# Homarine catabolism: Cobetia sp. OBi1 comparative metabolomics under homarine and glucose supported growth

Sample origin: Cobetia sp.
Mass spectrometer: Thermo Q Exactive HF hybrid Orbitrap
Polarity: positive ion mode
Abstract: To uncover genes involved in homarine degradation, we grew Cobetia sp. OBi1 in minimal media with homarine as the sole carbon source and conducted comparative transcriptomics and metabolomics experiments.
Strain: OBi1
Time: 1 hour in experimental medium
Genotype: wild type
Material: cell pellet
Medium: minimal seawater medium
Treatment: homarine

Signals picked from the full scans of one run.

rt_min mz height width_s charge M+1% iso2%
6.59 146.081 1.4e4 7 - - -
6.59 127.123 9.6e3 5 - - -
6.59 140.055 9.0e3 6 - - -
6.60 244.264 1.7e4 50 - - -
6.60 170.100 1.7e4 58 - - -
6.60 297.192 7.8e3 13 - - -
6.60 113.060 7.0e3 11 - - -
6.62 204.044 4.1e4 40 - - -
6.62 680.480 2.4e4 55 - - -
6.62 220.133 1.3e4 58 - - -
6.64 269.035 7.2e4 62 - - -
6.64 338.056 3.7e4 76 - - -
6.64 354.051 3.5e4 55 - - -
6.64 172.977 2.0e4 42 - - -
6.64 234.918 1.5e4 63 - - -
6.64 194.998 1.0e4 26 - - -
6.64 482.405 1.0e4 22 - - -
6.64 119.084 1.0e4 7 - - -
6.64 109.102 8.6e3 6 - - -
6.64 229.200 7.6e3 6 - - -
6.65 147.984 4.0e4 90 - - -
6.65 128.954 3.5e4 72 - - -
6.65 223.977 2.9e4 53 - - -
6.65 312.041 2.9e4 62 - - -
6.67 186.196 1.9e4 45 - - -
6.67 382.083 1.0e4 17 - - -
6.67 164.092 9.2e3 10 - - -
6.67 130.122 8.1e3 7 - - -
6.67 721.506 7.5e3 8 - - -
6.68 60.058 3.4e4 9 - - -
6.68 100.051 1.0e4 24 - - -
6.70 202.217 1.6e4 12 - - -
6.70 154.134 1.6e4 65 - - -
6.70 244.191 1.0e4 7 - - -
6.70 730.537 8.5e3 21 - - -
6.72 275.103 5.4e4 4 - - -
6.72 89.071 3.7e4 4 - - -
6.72 140.081 3.6e4 4 - - -
6.72 102.067 3.4e4 5 - - -
6.72 151.097 3.3e4 5 - - -
6.72 87.056 3.0e4 143 - - -
6.72 127.087 3.0e4 30 - - -
6.72 115.087 2.7e4 14 - - -
6.72 117.066 2.1e4 4 - - -
6.72 207.124 2.0e4 22 - - -
6.72 137.936 1.4e4 5 - - -
6.72 197.105 1.4e4 14 - - -
6.72 286.151 1.3e4 17 - - -
6.72 132.965 1.3e4 23 - - -
6.72 415.212 1.3e4 37 - - -
6.72 318.300 1.3e4 24 - - -
6.72 141.066 1.2e4 19 - - -
6.72 84.045 1.0e4 29 - - -
6.72 108.057 7.4e3 7 - - -
6.73 79.042 1.5e4 11 - - -
6.73 115.042 1.1e4 16 - - -
6.73 342.203 9.3e3 16 - - -
6.73 384.358 7.4e3 8 - - -
6.73 221.897 7.3e3 12 - - -
6.73 339.088 7.2e3 14 - - -
6.75 186.185 9.0e3 11 - - -
6.75 455.188 8.1e3 7 - - -
6.76 144.102 1.9e4 33 - - -
6.76 123.081 1.7e4 20 - - -
6.76 146.081 8.9e3 19 - - -
6.78 106.065 2.5e4 18 - - -
6.78 250.080 1.7e4 23 - - -
6.78 134.097 1.3e4 28 - - -
6.78 135.102 1.0e4 17 - - -
6.78 121.040 9.1e3 8 - - -
6.80 96.056 4.4e4 15 - - -
6.80 73.085 2.4e4 25 - - -
6.80 120.081 1.4e4 39 - - -
6.80 95.050 1.1e4 35 - - -
6.80 107.045 9.6e3 30 - - -
6.80 690.506 7.3e3 10 - - -
6.81 101.079 1.3e4 35 - - -
6.81 171.186 9.4e3 19 - - -
6.81 158.081 8.9e3 7 - - -
6.85 456.884 9.1e3 10 - - -
6.85 210.058 7.4e3 14 - - -
6.86 257.153 1.4e4 24 - - -
6.86 220.170 9.9e3 20 - - -
6.86 129.066 8.9e3 19 - - -
6.86 482.405 8.6e3 13 - - -
6.86 278.903 7.9e3 9 - - -
6.86 239.149 7.1e3 4 - - -
6.88 179.064 8.8e3 17 - - -
6.90 241.155 2.9e4 163 - - -
6.90 234.185 8.4e3 7 - - -
6.90 276.108 7.6e3 5 - - -
6.91 227.019 1.1e4 16 - - -
6.91 186.953 1.0e4 18 - - -
6.91 219.899 9.4e3 28 - - -
6.93 125.107 3.5e4 70 - - -
6.93 152.054 1.7e4 21 - - -
6.93 123.081 1.6e4 29 - - -
6.93 721.506 9.9e3 10 - - -
6.93 80.948 8.1e3 9 - - -
6.95 152.071 1.6e4 33 - - -
6.95 226.180 1.2e4 42 - - -
6.95 169.074 9.8e3 15 - - -
6.95 403.058 9.4e3 19 - - -
6.95 231.251 9.2e3 15 - - -
6.95 185.107 9.2e3 10 - - -
6.95 202.144 7.7e3 10 - - -
6.96 344.139 3.8e4 13 - - -
6.96 330.264 9.4e3 22 - - -
6.98 107.072 6.1e4 26 - - -
6.98 76.076 4.0e4 23 - - -
6.98 88.051 3.1e4 178 - - -
6.98 262.238 1.2e4 42 - - -
6.98 119.084 1.0e4 20 - - -
6.98 140.143 1.0e4 24 - - -
6.98 231.055 9.3e3 8 - - -
6.98 195.088 9.3e3 25 - - -
6.98 114.075 8.4e3 7 - - -
6.98 239.148 8.0e3 8 - - -
7.00 99.038 3.4e4 9 - - -
7.00 181.097 1.3e4 25 - - -
7.00 156.991 1.2e4 43 - - -
7.00 154.077 1.1e4 18 - - -
7.00 172.152 1.1e4 22 - - -
7.00 85.040 8.7e3 28 - - -
7.01 154.080 6.9e4 24 1 14 -
7.01 174.113 2.3e4 99 - - -
7.01 115.095 1.3e4 87 - - -
7.01 140.034 1.3e4 15 - - -
7.01 117.102 1.2e4 46 - - -
7.01 158.081 1.0e4 16 - - -
7.03 175.102 6.9e4 20 - - -
7.03 102.055 2.8e4 32 - - -
7.03 197.041 2.3e4 23 - - -
7.03 104.053 2.0e4 24 - - -
7.03 367.029 1.5e4 17 - - -
7.03 148.112 1.2e4 25 - - -
7.03 150.113 1.1e4 34 - - -
7.03 136.076 1.0e4 27 - - -
7.03 312.910 9.1e3 8 - - -
7.03 110.097 8.6e3 10 - - -
7.03 123.117 7.6e3 9 - - -
7.03 186.185 7.3e3 8 - - -
7.05 162.009 5.8e4 87 - - -
7.05 155.073 4.9e4 22 - - -
7.05 232.092 4.6e4 11 - - -
7.05 151.062 3.2e4 22 - - -
7.05 155.004 2.2e4 22 - - -
7.05 180.057 1.9e4 15 - - -
7.05 133.064 1.8e4 13 - - -
7.05 226.211 1.6e4 53 - - -
7.05 71.069 1.5e4 116 - - -
7.05 128.143 1.5e4 61 - - -
7.05 187.144 1.4e4 31 - - -
7.05 99.025 1.3e4 16 - - -
7.05 333.079 1.3e4 17 - - -
7.05 438.379 1.1e4 27 - - -
7.05 291.272 8.4e3 10 - - -
7.06 704.523 9.9e3 23 - - -
7.06 244.191 9.2e3 15 - - -
7.06 164.136 8.5e3 8 - - -
7.06 412.087 7.3e3 4 - - -
7.08 190.138 9.8e3 8 - - -
7.10 113.048 2.0e4 23 - - -
7.10 220.112 1.3e4 20 - - -
7.10 205.149 1.3e4 13 - - -
7.10 136.112 1.1e4 29 - - -
7.10 117.378 1.0e4 12 - - -
7.10 114.075 9.1e3 7 - - -
7.11 110.072 4.3e4 65 - - -
7.11 93.058 3.7e4 5 - - -
7.11 116.045 2.9e4 15 - - -
7.11 235.081 1.9e4 72 - - -
7.11 276.108 1.8e4 10 - - -
7.11 207.124 1.6e4 5 - - -
7.11 165.139 1.5e4 26 - - -
7.11 107.967 1.5e4 29 - - -
7.11 114.128 1.4e4 39 - - -
7.11 328.136 1.3e4 14 - - -
7.11 226.053 7.0e3 7 - - -
7.13 134.033 4.0e4 19 - - -
7.13 168.066 3.7e4 22 - - -
7.13 190.957 1.9e4 62 - - -
7.13 162.106 1.9e4 23 - - -
7.13 204.117 1.3e4 18 - - -
7.13 215.139 1.2e4 10 - - -
7.13 90.046 1.0e4 23 - - -
7.13 153.102 8.4e3 14 - - -
7.14 161.012 1.9e4 14 - - -
7.14 179.064 9.9e3 8 - - -
7.14 392.287 8.0e3 8 - - -
7.14 168.069 7.3e3 6 - - -
7.16 128.082 1.4e4 76 - - -
7.16 339.921 1.3e4 22 - - -
7.16 213.093 1.1e4 14 - - -
7.16 80.948 8.9e3 8 - - -
7.16 328.124 8.1e3 6 - - -
7.18 60.058 3.8e4 15 - - -
7.20 112.095 2.7e4 128 - - -
7.20 88.097 1.3e4 21 - - -
7.20 114.105 1.2e4 50 - - -
